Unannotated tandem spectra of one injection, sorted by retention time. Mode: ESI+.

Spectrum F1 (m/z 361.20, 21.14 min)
minor (0-15%) | 278.2063 / 342.3756 / 324.3101 / 311.0971 / 157.0942 / 297.0782 / 321.1595 / 184.8494 / 247.1565 / 340.1208 / 319.9454 / 299.1764 / 225.2027 / 328.1451 / 229.1754
intermediate (15-50%) | 325.3229
dominant (50-100%) | 343.2800 / 301.1180 / 329.1709

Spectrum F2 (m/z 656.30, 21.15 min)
minor (0-15%) | 574.3015 / 463.1667
intermediate (15-50%) | 612.9831 / 557.4523 / 571.8848 / 299.7918
dominant (50-100%) | 638.2964 / 647.1306 / 538.1900

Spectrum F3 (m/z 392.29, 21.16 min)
minor (0-15%) | 168.0408 / 260.2284 / 279.1049 / 260.8760 / 262.1978 / 374.3132
intermediate (15-50%) | 279.9395 / 166.8418 / 149.9699
dominant (50-100%) | 148.9687

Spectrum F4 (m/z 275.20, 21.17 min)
minor (0-15%) | 147.1435 / 233.0914 / 104.9751 / 200.9380 / 187.1209 / 193.1109 / 145.0986 / 157.1597 / 161.0245 / 171.2039 / 181.0970 / 131.1065 / 133.1480 / 243.1621 / 211.0716 / 206.9542 / 195.2167 / 213.1839 / 175.0767 / 120.8814
intermediate (15-50%) | 229.1394 / 215.1129 / 173.0511 / 159.1268
dominant (50-100%) | 257.1140 / 239.1150

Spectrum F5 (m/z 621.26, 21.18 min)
minor (0-15%) | 316.9303 / 435.4073 / 395.2468 / 225.2298 / 612.4445 / 515.6155 / 543.3979 / 550.3078 / 522.0282 / 206.9881 / 344.7576 / 603.6247 / 482.8657 / 476.8638 / 604.4601 / 221.0857 / 560.9871 / 487.0512
intermediate (15-50%) | 562.3311 / 511.2419 / 423.3572 / 529.0696 / 493.2168 / 346.2452 / 575.1497 / 605.2878 / 505.3170 / 475.1958 / 185.0824 / 347.2300 / 370.1686 / 228.1858 / 459.1385 / 390.8116
dominant (50-100%) | 305.2194 / 602.9772

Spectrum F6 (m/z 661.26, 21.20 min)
minor (0-15%) | 521.1308 / 303.1931 / 345.2881 / 442.9912 / 498.8764 / 569.2747 / 212.1200 / 489.2279 / 415.2278
intermediate (15-50%) | 339.1219 / 643.3978
dominant (50-100%) | 507.2269

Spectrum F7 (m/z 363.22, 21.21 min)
minor (0-15%) | 226.9620 / 267.0518 / 280.8899 / 317.0898 / 285.1737 / 304.8337 / 265.2077 / 354.7429 / 148.8969 / 277.1513 / 159.1538 / 207.2003 / 319.1260 / 348.1054 / 322.1936 / 228.1505 / 203.1375 / 116.8641 / 303.1498 / 320.2115
intermediate (15-50%) | 313.1272 / 331.2384 / 327.1883 / 294.9235
dominant (50-100%) | 345.1849

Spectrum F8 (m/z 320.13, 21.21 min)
minor (0-15%) | 260.1477 / 284.0328 / 224.2255 / 261.2367 / 169.0784 / 226.9975 / 301.3671 / 161.0463 / 293.1916 / 275.7837 / 224.8807 / 242.0403 / 264.1286 / 120.8809 / 175.2013 / 174.1346 / 219.0462
intermediate (15-50%) | 274.1125 / 278.7944 / 273.0760 / 210.1301 / 277.2728 / 303.0495
dominant (50-100%) | 302.2666

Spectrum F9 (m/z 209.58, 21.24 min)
minor (0-15%) | 167.9748 / 181.1788 / 193.0680 / 150.0593 / 164.9483 / 163.1606
intermediate (15-50%) | 191.1697 / 127.0598
dominant (50-100%) | 188.9077

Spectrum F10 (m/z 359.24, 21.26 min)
minor (0-15%) | 323.1029 / 317.2444 / 326.9905 / 295.0094 / 184.9746 / 330.7107 / 276.2495 / 291.3598 / 275.1046 / 154.9775 / 287.1588 / 261.0717 / 192.1693 / 305.2551
intermediate (15-50%) | 299.1816 / 318.0927
dominant (50-100%) | 341.3307

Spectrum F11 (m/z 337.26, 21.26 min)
minor (0-15%) | 320.1483
intermediate (15-50%) | 337.2582
dominant (50-100%) | 319.2011

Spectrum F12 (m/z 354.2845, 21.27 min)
minor (0-15%) | 103.9113 / 314.1077 / 318.9299
intermediate (15-50%) | 337.1358 / 337.9092
dominant (50-100%) | 174.8899 / 175.7963 / 102.9565

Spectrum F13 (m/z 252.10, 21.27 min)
minor (0-15%) | 200.1352 / 207.0821 / 233.1880 / 164.9911 / 139.8310 / 136.9845 / 111.8757 / 193.9997 / 139.1535 / 122.9925 / 182.9219 / 174.0270 / 201.0370 / 93.1288 / 160.1134 / 205.9612 / 180.9518 / 171.2128 / 170.1188 / 127.9460
intermediate (15-50%) | 210.2343 / 196.1268 / 237.2056 / 211.0770 / 234.1850 / 235.0827
dominant (50-100%) | 195.0540

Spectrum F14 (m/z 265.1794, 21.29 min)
minor (0-15%) | 219.2511 / 163.1152 / 106.8551 / 99.9340
intermediate (15-50%) | 134.9446 / 247.1346 / 185.1373
dominant (50-100%) | 208.9994 / 191.0070

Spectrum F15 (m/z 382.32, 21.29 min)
minor (0-15%) | 329.2374 / 229.1173 / 327.8923 / 366.9243 / 269.3253 / 287.2401 / 290.9007 / 353.0690 / 117.0339 / 342.0280 / 252.2480 / 347.0005 / 363.7867 / 273.2051 / 191.9198 / 332.2029 / 255.2155 / 350.1972
intermediate (15-50%) | 364.8711 / 301.0903 / 364.3022 / 322.2895 / 283.2532 / 337.1424 / 354.3601 / 346.2139 / 339.1459 / 277.1216
dominant (50-100%) | 341.0918 / 174.8486

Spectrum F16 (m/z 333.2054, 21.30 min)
minor (0-15%) | 287.2085 / 197.2454 / 297.2356 / 291.9051 / 279.1801 / 273.0983 / 333.2064 / 312.0882
intermediate (15-50%) | 315.1465
dominant (50-100%) | 149.1295 / 255.1168

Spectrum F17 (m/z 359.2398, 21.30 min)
minor (0-15%) | 293.6858 / 314.3409 / 183.9255 / 306.2763 / 278.2852 / 185.1030
intermediate (15-50%) | 342.2888 / 341.3436 / 343.1275
dominant (50-100%) | 318.8974

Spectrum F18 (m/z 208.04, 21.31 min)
minor (0-15%) | 152.0097 / 133.1417 / 153.1178 / 99.0332 / 178.9954 / 150.9533 / 193.1672 / 135.1177 / 145.0267 / 101.0569
intermediate (15-50%) | 148.9571 / 179.9109 / 166.1271 / 191.0769 / 189.1998 / 139.9909 / 146.0616
dominant (50-100%) | 166.9715 / 187.2393 / 195.8360 / 190.1574

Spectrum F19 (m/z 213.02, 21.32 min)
minor (0-15%) | 118.9985 / 198.1211 / 194.0867 / 130.9782 / 197.2438 / 87.9528 / 145.0878 / 93.1166 / 152.0329 / 196.2003 / 135.0534 / 105.9202
intermediate (15-50%) | 157.1693 / 172.0153
dominant (50-100%) | 170.0645 / 171.0414 / 185.2051 / 195.1606

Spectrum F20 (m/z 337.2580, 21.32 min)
minor (0-15%) | 321.1923 / 174.9803
dominant (50-100%) | 319.2592 / 320.2062

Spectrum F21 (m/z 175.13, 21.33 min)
minor (0-15%) | 130.9067 / 106.9116 / 83.0666 / 154.0024 / 129.0056 / 115.8784 / 68.8949 / 164.0273 / 135.0342 / 77.1082
intermediate (15-50%) | 142.9493 / 129.8936 / 118.9598 / 133.0545 / 115.0247 / 88.0373 / 145.1303 / 125.1190
dominant (50-100%) | 133.8406 / 103.0893 / 157.0535

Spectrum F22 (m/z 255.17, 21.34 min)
minor (0-15%) | 195.0330 / 199.1055 / 212.1357 / 134.9909 / 171.1257 / 209.1908 / 185.1824 / 133.0748 / 141.0759
intermediate (15-50%) | 87.9118
dominant (50-100%) | 197.1083 / 237.0621 / 211.0886 / 213.1504

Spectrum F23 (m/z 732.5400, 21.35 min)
minor (0-15%) | 696.9490 / 465.1926 / 686.4476 / 674.6912 / 465.8729 / 653.7828 / 632.2928 / 600.4572
intermediate (15-50%) | 291.1750 / 425.4825 / 616.5580
dominant (50-100%) | 715.2390 / 714.4885 / 253.0885

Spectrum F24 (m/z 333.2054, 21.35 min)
minor (0-15%) | 252.7179 / 286.1791 / 129.0361 / 188.2274 / 285.3308 / 273.0332 / 162.0506 / 212.1339 / 249.2486 / 276.2412 / 255.1406 / 163.0045 / 317.2484 / 293.2300 / 280.9627 / 236.1679 / 218.2018 / 309.0708 / 138.0717
intermediate (15-50%) | 261.2526 / 136.0110
dominant (50-100%) | 149.0257 / 256.1646 / 150.1036 / 316.1694

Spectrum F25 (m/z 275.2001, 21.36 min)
minor (0-15%) | 147.1674 / 231.1135 / 169.9834 / 90.8594 / 160.1012 / 198.0782 / 231.9919 / 194.1317 / 215.2504 / 146.0703 / 268.0699 / 210.0319 / 172.0590 / 119.1149 / 132.9881
intermediate (15-50%) | 216.1740 / 147.9798 / 184.0131 / 174.1563
dominant (50-100%) | 240.1334 / 258.1152 / 234.9490

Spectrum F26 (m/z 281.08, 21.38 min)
minor (0-15%) | 239.1654 / 235.0817 / 200.8507 / 210.1875 / 245.1451 / 181.0765 / 253.2380 / 224.8789 / 252.2200 / 148.0000 / 264.2701 / 236.9901 / 213.1458
intermediate (15-50%) | 221.1800 / 87.9206
dominant (50-100%) | 115.8903 / 208.0067 / 263.0916

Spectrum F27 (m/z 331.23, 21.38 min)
minor (0-15%) | 281.2249 / 253.1357 / 213.0523 / 186.9670 / 267.3075 / 277.1733 / 249.2793 / 173.0447 / 215.2262 / 285.2807 / 197.1393 / 171.1549 / 161.0462 / 229.1906 / 261.1742 / 316.9658 / 239.2035 / 217.0521 / 273.2896
intermediate (15-50%) | 295.2836 / 271.0960
dominant (50-100%) | 313.1148 / 299.2689

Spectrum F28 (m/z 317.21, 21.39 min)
minor (0-15%) | 175.2241 / 271.2570 / 275.2765 / 167.1711 / 243.2010 / 263.3310 / 93.0862 / 137.0994 / 142.9445
intermediate (15-50%) | 276.1881 / 281.3338
dominant (50-100%) | 299.1036

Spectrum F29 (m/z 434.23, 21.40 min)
minor (0-15%) | 327.1142 / 401.3601 / 415.4805 / 416.0637 / 367.0387
intermediate (15-50%) | 381.1387 / 363.1747 / 345.0870
dominant (50-100%) | 398.9210

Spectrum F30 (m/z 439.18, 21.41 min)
minor (0-15%) | 421.0219 / 404.2818
intermediate (15-50%) | 385.1268 / 357.2073
dominant (50-100%) | 403.1807

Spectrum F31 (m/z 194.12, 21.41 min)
minor (0-15%) | 179.0709 / 151.8460
intermediate (15-50%) | 134.9937
dominant (50-100%) | 152.8700 / 165.9668

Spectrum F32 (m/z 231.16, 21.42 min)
minor (0-15%) | 217.1421 / 149.0750
intermediate (15-50%) | 189.1089 / 170.9674 / 213.1379
dominant (50-100%) | 199.1022

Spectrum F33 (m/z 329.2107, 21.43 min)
minor (0-15%) | 175.0333 / 241.0719 / 119.0557 / 272.9654 / 120.9630 / 136.9848 / 133.1388 / 243.2373 / 207.1449 / 159.1135 / 150.8882 / 201.1232 / 161.0557 / 195.0025 / 247.1842 / 259.1374 / 283.1149 / 253.0072 / 249.3096 / 197.1741 / 255.2155
intermediate (15-50%) | 185.2181 / 129.0626 / 263.2668 / 181.0728 / 237.1952 / 251.2127 / 293.1716 / 261.2385 / 100.9847 / 279.2396 / 213.1159 / 269.3091
dominant (50-100%) | 297.1992 / 311.1989 / 221.0603

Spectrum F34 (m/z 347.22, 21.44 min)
minor (0-15%) | 266.2958 / 311.1635 / 269.1858 / 215.0926 / 231.1988 / 264.1965 / 201.2477 / 217.0627 / 265.0205 / 261.1186 / 187.2022
intermediate (15-50%) | 297.1859 / 315.0370 / 279.0664
dominant (50-100%) | 329.1696

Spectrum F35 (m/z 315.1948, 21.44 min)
minor (0-15%) | 255.0880 / 251.1301 / 240.9542 / 269.3154 / 306.3126 / 273.2307 / 237.1050 / 233.1910 / 167.1051 / 261.2189 / 187.1347 / 215.1185 / 243.1414 / 203.1945 / 219.1287
intermediate (15-50%) | 279.1103 / 185.1787
dominant (50-100%) | 297.0741

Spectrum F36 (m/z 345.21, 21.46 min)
minor (0-15%) | 267.2338 / 262.2529 / 285.2478 / 199.2228 / 159.0033 / 169.1763 / 185.1797 / 201.1564 / 206.8578 / 273.1800 / 326.3127 / 301.3289 / 291.1823 / 242.9198
intermediate (15-50%) | 277.0517
dominant (50-100%) | 327.1204 / 295.1385 / 313.1725 / 186.9680

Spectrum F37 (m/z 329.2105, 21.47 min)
minor (0-15%) | 264.1373 / 252.2872 / 259.1349 / 227.9745 / 261.9207 / 263.2523 / 147.9771 / 196.1066 / 189.0038 / 185.2192 / 232.1247 / 185.7854 / 181.1198 / 145.9720 / 270.1082 / 210.2138 / 220.9889 / 215.1334 / 294.2322 / 216.1320 / 241.1640 / 236.1147 / 284.3029 / 273.7607 / 242.1543 / 227.1158 / 134.0947 / 233.2271
intermediate (15-50%) | 221.9625 / 312.1068 / 201.9309 / 256.1559 / 129.1139 / 280.2783 / 143.0174
dominant (50-100%) | 298.1800

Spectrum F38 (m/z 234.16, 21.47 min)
minor (0-15%) | 192.0974 / 96.9625 / 109.0306 / 94.9908 / 216.1773 / 114.0238 / 82.9389
dominant (50-100%) | 163.0741 / 198.2235 / 181.0418

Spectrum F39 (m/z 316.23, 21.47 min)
minor (0-15%) | 299.1061 / 270.0828 / 215.1419 / 239.2414 / 156.9575 / 213.0818 / 281.3323 / 132.9366 / 288.2473 / 257.1769 / 118.9976 / 271.2050 / 201.1143 / 197.0732 / 196.1858 / 280.2848 / 242.2909 / 159.0244 / 161.1428 / 192.0855 / 188.0855 / 150.1353 / 176.1174 / 229.1810 / 105.0064 / 284.3231 / 174.2182 / 236.0727
dominant (50-100%) | 275.2269 / 298.3410

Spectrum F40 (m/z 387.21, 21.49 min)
minor (0-15%) | 350.8708 / 152.9595 / 277.0728 / 351.4127
intermediate (15-50%) | 183.1154
dominant (50-100%) | 369.1550

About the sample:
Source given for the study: sea water
Mass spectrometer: TSQ Vantage (Thermo Scientific)
Method: reverse phase LC, TSQ Vantage SRM, ESI
Setting: coastal bay, surface water
Material: surface seawater
Study: MetaboLights MTBLS293 - GNPS Metabolites from surface seawater collected in Narragansett Bay
